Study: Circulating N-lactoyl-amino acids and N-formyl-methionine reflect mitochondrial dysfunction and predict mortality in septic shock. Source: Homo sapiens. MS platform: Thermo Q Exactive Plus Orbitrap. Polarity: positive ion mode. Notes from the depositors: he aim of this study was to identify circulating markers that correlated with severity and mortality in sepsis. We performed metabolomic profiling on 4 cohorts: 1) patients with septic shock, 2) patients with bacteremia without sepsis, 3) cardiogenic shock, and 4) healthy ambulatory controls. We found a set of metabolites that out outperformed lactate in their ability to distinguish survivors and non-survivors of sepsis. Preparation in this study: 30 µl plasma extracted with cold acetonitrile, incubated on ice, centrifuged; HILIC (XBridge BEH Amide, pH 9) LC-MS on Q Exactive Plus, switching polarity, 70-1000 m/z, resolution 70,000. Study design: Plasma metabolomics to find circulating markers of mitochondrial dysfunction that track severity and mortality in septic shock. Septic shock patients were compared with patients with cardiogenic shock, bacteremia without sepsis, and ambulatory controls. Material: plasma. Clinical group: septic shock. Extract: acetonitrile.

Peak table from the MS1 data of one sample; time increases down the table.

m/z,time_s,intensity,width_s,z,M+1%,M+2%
202.143,297,1.8e5,6,-,-,-
163.978,297,1.6e5,19,-,-,-
113.035,297,1.6e5,5,-,-,-
721.560,297,1.3e5,6,-,-,-
797.055,297,1.1e5,6,-,-,-
143.118,297,1.1e5,7,-,-,-
229.124,298,5.3e5,6,-,-,-
420.015,298,4.4e5,11,-,-,-
141.066,298,4.1e5,4,-,-,-
70.065,298,3.9e5,5,-,-,-
321.202,298,3.1e5,5,-,-,-
208.139,298,2.6e5,5,-,-,-
316.137,298,2.2e5,11,-,-,-
322.157,298,1.7e5,8,-,-,-
180.102,298,1.5e5,5,-,-,-
159.970,298,8.1e4,19,-,-,-
167.031,299,6.2e5,6,-,-,-
102.091,299,4.7e5,13,-,-,-
196.023,299,4.7e5,8,-,-,-
205.722,299,3.0e5,6,-,-,-
441.997,299,3.0e5,7,-,-,-
146.081,299,3.0e5,7,-,-,-
100.112,299,2.8e5,7,-,-,-
347.217,299,2.2e5,5,-,-,-
187.108,299,1.2e5,34,-,-,-
160.034,300,9.2e5,5,-,-,-
251.136,300,8.0e5,6,-,-,-
230.152,300,7.0e5,6,-,-,-
241.085,300,4.5e5,6,-,-,-
463.979,300,4.0e5,6,-,-,-
266.102,300,3.5e5,5,-,-,-
892.923,300,1.8e5,6,-,-,-
188.176,300,1.5e5,16,-,-,-
174.113,301,8.9e5,12,1,9,-
246.095,301,7.1e5,6,-,-,-
410.064,301,6.2e5,5,-,-,-
316.982,301,6.0e5,6,-,-,-
95.060,301,5.6e5,7,-,-,-
184.058,301,5.1e5,5,-,-,-
195.074,301,4.8e5,6,-,-,-
252.115,301,4.0e5,5,-,-,-
204.030,301,3.9e5,7,-,-,-
388.082,301,3.1e5,6,-,-,-
185.960,301,2.8e5,7,-,-,-
263.067,301,2.7e5,5,-,-,-
228.086,301,2.7e5,5,-,-,-
115.392,301,2.6e5,7,-,-,-
197.090,301,2.5e5,6,-,-,-
501.199,301,1.1e5,16,-,-,-
572.235,301,7.1e4,10,-,-,-
231.134,302,1.1e6,6,-,-,-
503.114,302,7.2e5,9,1,20,-
175.108,302,6.5e5,7,-,-,-
433.237,302,6.0e5,6,-,-,-
157.097,302,5.4e5,7,-,-,-
203.041,302,5.1e5,10,-,-,-
374.035,302,4.9e5,9,-,-,-
160.037,302,4.3e5,5,-,-,-
166.084,302,4.1e5,5,-,-,-
359.124,302,3.9e5,17,-,-,-
116.755,302,3.4e5,7,-,-,-
295.001,302,3.3e5,9,-,-,-
307.065,302,2.7e5,5,-,-,-
98.060,302,2.7e5,12,-,-,-
255.095,302,2.6e5,5,-,-,-
189.087,302,2.5e5,7,-,-,-
430.161,302,2.3e5,12,-,-,-
136.022,302,1.8e5,125,-,-,-
230.133,302,1.7e5,7,-,-,-
381.166,302,1.5e5,6,-,-,-
513.096,302,1.4e5,6,-,-,-
220.030,302,1.2e5,14,-,-,-
126.091,302,1.2e5,20,-,-,-
256.300,302,1.1e5,60,-,-,-
333.116,302,9.9e4,12,-,-,-
153.065,302,9.1e4,20,-,-,-
158.092,304,1.3e6,5,-,-,-
288.084,304,7.4e5,7,-,-,-
398.033,304,6.9e5,6,-,-,-
395.156,304,6.6e5,13,-,-,-
482.136,304,6.4e5,19,-,-,-
391.102,304,5.5e5,16,-,-,-
292.150,304,2.5e5,6,-,-,-
396.126,304,2.4e5,14,-,-,-
131.082,304,2.2e5,6,-,-,-
512.229,304,2.1e5,3,-,-,-
799.843,304,1.9e5,14,-,-,-
320.197,304,1.9e5,5,-,-,-
418.025,304,1.7e5,5,-,-,-
506.169,304,1.5e5,9,-,-,-
103.050,304,1.3e5,16,-,-,-
189.031,304,1.2e5,9,-,-,-
203.086,304,1.1e5,14,-,-,-
283.139,304,1.0e5,5,-,-,-
71.062,304,9.7e4,6,-,-,-
528.133,305,5.1e5,5,-,-,-
209.081,305,3.3e5,12,-,-,-
230.114,305,3.1e5,5,-,-,-
209.053,305,2.3e5,3,-,-,-
142.086,305,1.5e5,15,-,-,-
182.048,306,7.6e5,9,-,-,-
187.072,306,5.8e5,6,-,-,-
169.058,306,4.8e5,6,-,-,-
209.083,306,4.6e5,12,-,-,-
203.061,306,4.1e5,13,-,-,-
486.143,306,3.6e5,3,-,-,-
177.087,306,3.3e5,10,-,-,-
221.063,306,3.2e5,15,-,-,-
567.278,306,2.3e5,6,-,-,-
205.082,306,2.2e5,5,-,-,-
203.068,306,1.6e5,9,-,-,-
243.038,306,1.5e5,5,-,-,-
202.957,306,1.5e5,7,-,-,-
388.133,306,1.3e5,13,-,-,-
242.575,306,1.2e5,9,-,-,-
208.972,306,1.1e5,9,-,-,-
219.019,306,6.9e4,6,-,-,-
240.096,307,1.4e6,5,-,-,-
225.047,307,1.1e6,14,-,-,-
243.095,307,8.1e5,5,-,-,-
397.122,307,8.0e5,16,-,-,-
218.114,307,6.0e5,5,-,-,-
174.087,307,5.8e5,17,-,-,-
509.163,307,5.4e5,5,-,-,-
142.069,307,4.9e5,6,-,-,-
86.060,307,3.8e5,10,-,-,-
201.087,307,3.6e5,5,-,-,-
245.150,307,3.3e5,19,-,-,-
242.067,307,2.8e5,9,-,-,-
246.109,307,2.7e5,5,-,-,-
261.088,307,2.5e5,14,-,-,-
648.335,307,2.5e5,6,1,54,-
220.069,307,2.5e5,5,-,-,-
220.118,307,2.1e5,5,-,-,-
504.207,307,2.1e5,5,-,-,-
233.113,307,1.8e5,9,-,-,-
106.050,307,1.5e5,7,-,-,-
241.130,307,1.3e5,6,-,-,-
187.079,307,1.2e5,9,-,-,-
645.349,307,1.2e5,8,-,-,-
160.025,307,9.3e4,7,-,-,-
136.076,308,1.2e6,8,-,-,-
204.087,308,1.2e6,6,-,-,-
117.068,308,1.1e6,8,-,-,-
133.061,308,8.5e5,5,-,-,-
119.016,308,6.7e5,7,-,-,-
112.051,308,6.7e5,5,-,-,-
150.077,308,6.4e5,5,-,-,-
197.054,308,5.9e5,7,-,-,-
115.050,308,5.7e5,5,-,-,-
221.113,308,4.9e5,5,-,-,-
186.076,308,4.5e5,5,-,-,-
155.043,308,4.1e5,5,-,-,-
272.076,308,4.0e5,5,-,-,-
194.048,308,3.8e5,10,-,-,-
90.055,308,2.9e5,5,-,-,-
126.055,308,2.6e5,5,-,-,-
110.072,308,2.6e5,7,-,-,-
87.044,308,2.3e5,6,-,-,-
283.116,308,2.1e5,5,-,-,-
221.025,308,1.7e5,19,-,-,-
96.044,308,1.7e5,13,-,-,-
174.957,308,1.6e5,7,-,-,-
159.077,308,1.5e5,5,-,-,-
210.073,308,1.5e5,12,-,-,-
205.097,308,1.4e5,9,-,-,-
141.041,308,1.4e5,13,-,-,-
95.024,308,1.4e5,8,-,-,-
207.066,308,1.4e5,12,-,-,-
217.118,308,1.3e5,9,-,-,-
302.072,308,1.2e5,7,-,-,-
305.084,308,1.2e5,12,-,-,-
392.105,308,9.2e4,12,-,-,-
201.984,308,8.7e4,7,-,-,-
399.126,308,7.7e4,6,-,-,-
224.044,308,7.4e4,8,-,-,-
135.081,308,6.1e4,20,-,-,-
318.131,309,1.4e6,6,-,-,-
365.105,309,1.2e6,7,1,17,-
165.055,309,1.1e6,10,1,11,-
145.050,309,8.7e5,8,-,-,-
150.058,309,8.1e5,9,-,-,-
89.042,309,7.3e5,7,-,-,-
454.601,309,6.8e5,7,2,46,-
161.092,309,6.4e5,6,-,-,-
132.102,309,6.2e5,14,-,-,-
317.056,309,5.7e5,9,1,11,-
127.039,309,4.8e5,7,-,-,-
156.077,309,4.8e5,15,-,-,-
97.029,309,4.7e5,7,-,-,-
163.060,309,4.4e5,7,-,-,-
123.055,309,4.0e5,6,-,-,-
123.044,309,3.7e5,10,-,-,-
238.074,309,3.5e5,5,-,-,-
102.045,309,3.1e5,7,-,-,-
334.093,309,3.0e5,3,-,-,-
111.056,309,2.9e5,15,-,-,-
120.081,309,2.9e5,10,-,-,-
438.588,309,2.8e5,5,-,-,-
144.066,309,2.8e5,10,-,-,-
